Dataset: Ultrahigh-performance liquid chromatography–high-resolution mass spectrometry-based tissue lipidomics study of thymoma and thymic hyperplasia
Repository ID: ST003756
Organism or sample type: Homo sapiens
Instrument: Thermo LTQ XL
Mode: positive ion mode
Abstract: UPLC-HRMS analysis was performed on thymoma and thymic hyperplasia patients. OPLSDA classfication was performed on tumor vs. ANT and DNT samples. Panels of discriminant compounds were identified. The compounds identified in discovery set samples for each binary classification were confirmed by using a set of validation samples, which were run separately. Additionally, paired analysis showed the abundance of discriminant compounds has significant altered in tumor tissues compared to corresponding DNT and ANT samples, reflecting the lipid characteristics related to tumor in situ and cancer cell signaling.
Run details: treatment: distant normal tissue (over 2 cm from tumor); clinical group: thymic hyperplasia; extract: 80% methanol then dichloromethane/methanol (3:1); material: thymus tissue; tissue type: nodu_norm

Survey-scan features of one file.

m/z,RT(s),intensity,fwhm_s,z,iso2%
534.560,881,1.1e4,18,-,-
580.603,881,9.0e3,12,1,-
1016.977,881,7.7e3,9,-,-
781.638,881,7.4e3,41,-,-
1136.802,882,2.1e4,9,1,23
708.512,883,6.6e4,32,1,-
808.621,883,4.1e4,10,-,-
876.728,883,1.6e4,15,-,-
200.106,883,1.2e4,10,-,-
629.604,883,1.1e4,9,-,-
615.575,883,7.5e3,19,-,-
989.958,884,3.7e4,9,-,-
840.573,884,1.2e4,66,-,-
980.790,884,1.2e4,45,-,-
1015.973,884,9.7e3,9,-,-
829.686,884,9.5e3,18,-,-
958.807,885,7.5e4,14,1,22
789.673,885,2.4e4,25,-,-
205.075,885,1.5e4,38,-,-
798.681,885,1.4e4,10,1,-
907.699,885,1.2e4,18,1,-
200.100,885,9.6e3,10,-,-
682.487,885,7.9e3,43,-,-
933.794,885,3.0e4,20,-,-
810.638,885,2.3e4,11,1,-
628.600,885,1.9e4,11,-,-
606.636,885,1.7e4,7,1,-
429.418,885,1.5e4,19,-,-
103.421,885,1.4e4,9,-,-
956.791,886,6.4e4,17,1,-
784.622,886,3.1e4,18,1,20
990.961,886,2.3e4,9,1,-
951.703,886,1.0e4,20,1,-
384.327,886,8.9e3,45,-,-
936.757,886,7.8e3,26,-,-
935.730,887,2.6e4,17,1,-
828.682,887,2.0e4,10,-,-
606.599,887,1.0e4,12,-,-
780.635,887,1.0e4,48,-,-
923.673,887,7.6e3,21,1,-
903.748,888,4.9e4,16,-,-
681.483,888,3.1e4,44,-,-
933.714,888,1.8e4,16,1,-
819.665,888,1.4e4,8,-,-
815.660,889,5.6e4,10,1,14
974.748,889,1.7e4,10,-,-
803.703,889,1.4e4,8,-,-
338.334,889,1.2e4,31,-,-
981.794,889,8.6e3,33,-,-
815.744,890,7.3e4,11,1,-
815.668,890,5.2e4,12,1,15
844.677,890,3.8e4,11,1,21
816.745,890,3.6e4,10,-,-
815.618,890,1.4e4,5,1,-
949.689,890,1.2e4,10,1,-
667.671,890,1.1e4,12,-,-
815.549,890,1.1e4,12,-,-
238.095,890,1.0e4,64,-,-
429.337,890,9.4e3,37,-,-
883.674,890,8.6e3,11,-,-
885.662,891,5.5e4,12,-,-
815.784,891,2.8e4,10,1,-
853.654,891,1.6e4,7,1,-
819.710,891,1.6e4,12,-,-
815.576,891,1.2e4,4,-,-
657.585,891,1.0e4,7,-,-
604.602,891,1.0e4,7,1,-
774.274,891,9.2e3,11,-,-
835.173,891,8.0e3,7,-,-
894.694,892,2.9e4,9,1,27
818.661,892,1.9e4,11,-,-
975.752,892,9.5e3,10,-,-
1019.645,892,9.2e3,11,-,-
804.705,892,8.0e3,9,-,-
800.403,892,7.8e3,21,-,-
815.497,892,7.7e3,10,3,-
1053.949,893,2.4e4,11,1,24
772.274,893,1.4e4,11,-,-
764.640,893,1.4e4,56,-,-
816.821,893,9.7e3,8,-,-
810.684,893,8.6e3,16,-,-
815.480,893,8.5e3,6,3,-
886.666,894,2.7e4,10,1,-
203.928,894,1.8e4,13,-,-
828.179,894,1.5e4,9,-,-
953.650,894,1.1e4,10,1,-
816.839,894,8.0e3,8,-,-
815.756,895,3.4e4,10,1,-
815.773,895,2.7e4,7,1,-
816.673,895,2.7e4,7,-,-
815.628,895,2.6e4,9,1,-
789.685,895,1.7e4,12,-,-
200.103,895,1.5e4,14,-,-
686.584,895,1.5e4,10,1,-
858.716,895,1.4e4,9,-,-
816.646,895,1.3e4,13,-,-
899.652,895,9.9e3,12,-,-
204.179,895,8.4e3,11,-,-
670.611,896,8.3e4,10,1,-
630.618,896,7.3e4,10,1,-
198.241,896,2.1e4,18,-,-
734.629,896,1.3e4,12,1,-
427.327,896,7.5e3,10,-,-
1031.967,897,3.6e4,10,1,28
656.582,897,2.3e4,25,-,-
648.605,897,1.8e4,8,1,-
760.644,897,1.0e4,9,-,-
815.872,897,7.7e3,11,-,-
708.613,898,5.1e4,11,1,-
870.694,898,2.9e4,11,1,-
710.629,898,2.6e4,12,1,19
482.953,898,2.3e4,8,-,-
648.661,898,1.4e4,11,1,-
429.356,898,9.1e3,9,-,-
860.637,898,9.0e3,16,-,-
244.191,898,7.7e3,26,-,-
494.529,898,7.5e3,10,-,-
884.733,899,2.4e4,17,1,-
736.644,899,1.8e4,13,1,-
598.576,899,1.2e4,61,-,-
338.334,899,9.6e3,14,-,-
273.494,899,8.7e3,22,-,-
251.144,899,1.7e4,99,-,-
200.103,899,1.4e4,10,-,-
483.454,900,1.7e4,7,-,-
338.328,900,1.1e4,22,-,-
802.633,901,6.7e4,9,1,13
910.749,901,6.6e4,13,1,14
812.698,901,4.8e4,9,-,-
907.778,901,3.2e4,19,-,-
906.258,901,2.9e4,8,1,60
665.692,901,1.5e4,10,-,-
919.916,901,8.3e3,9,1,-
813.713,902,9.2e3,9,-,-
938.779,904,2.9e4,14,1,-
982.806,904,1.5e4,27,1,-
429.396,904,1.2e4,9,-,-
828.647,904,9.8e3,19,1,-
794.687,904,9.1e3,20,-,-
830.719,905,8.2e4,14,1,-
906.776,906,5.6e4,19,-,-
818.719,907,4.3e4,10,-,-
960.822,908,4.4e4,16,1,21
636.628,908,2.8e4,11,1,-
862.749,909,2.1e4,47,1,-
338.334,909,1.6e4,4,-,-
878.743,909,9.7e3,15,1,-
874.653,910,7.3e4,13,1,12
937.746,910,1.4e4,17,1,-
429.374,911,1.7e4,12,-,-
908.792,911,1.2e4,19,-,-
984.822,911,9.7e3,27,1,-
384.330,911,9.3e3,12,-,-
198.236,912,1.6e4,4,-,-
860.733,912,1.4e4,45,1,-
804.683,912,1.3e4,11,1,-
909.715,912,1.2e4,14,1,-
911.732,912,9.2e3,7,-,-
904.761,913,7.4e4,13,1,-
958.807,913,5.6e4,16,1,-
662.644,913,2.6e4,10,1,-
384.336,913,2.2e4,16,1,-
880.714,913,1.7e4,11,1,18
935.730,913,1.7e4,11,1,-
429.418,913,1.2e4,18,-,-
951.705,913,1.2e4,9,1,-
223.149,913,1.1e4,62,-,-
944.818,913,8.5e3,8,-,-
660.665,914,8.5e3,9,-,-
964.796,914,7.8e3,39,-,-
642.603,915,2.7e4,36,1,-
856.715,915,1.4e4,16,-,-
198.237,916,1.5e4,16,-,-
812.652,916,1.1e4,13,1,-
200.104,916,9.9e3,54,-,-
429.353,916,7.9e3,14,-,-
962.779,916,7.6e3,26,1,-
679.707,917,6.1e4,9,1,9
817.705,917,2.5e4,17,-,-
786.636,917,1.6e4,10,1,-
311.014,918,7.7e4,133,-,-
200.100,918,8.9e3,8,-,-
656.630,918,8.1e3,6,-,-
1017.988,919,1.4e4,8,1,-
891.703,919,1.2e4,15,-,-
846.292,920,1.7e4,14,1,48
429.396,920,1.6e4,20,-,-
198.239,920,1.4e4,16,-,-
940.797,921,7.4e4,13,1,-
684.613,921,2.1e4,23,1,-
764.676,921,1.8e4,10,1,-
103.123,921,1.6e4,46,-,-
936.763,922,1.0e4,36,-,-
892.707,922,7.4e3,15,-,-
736.644,923,3.6e4,11,1,-
846.693,923,1.7e4,10,1,-
917.719,923,1.6e4,15,-,-
836.733,923,8.6e3,29,-,-
933.693,923,8.3e3,14,1,-
710.628,923,2.5e4,13,1,-
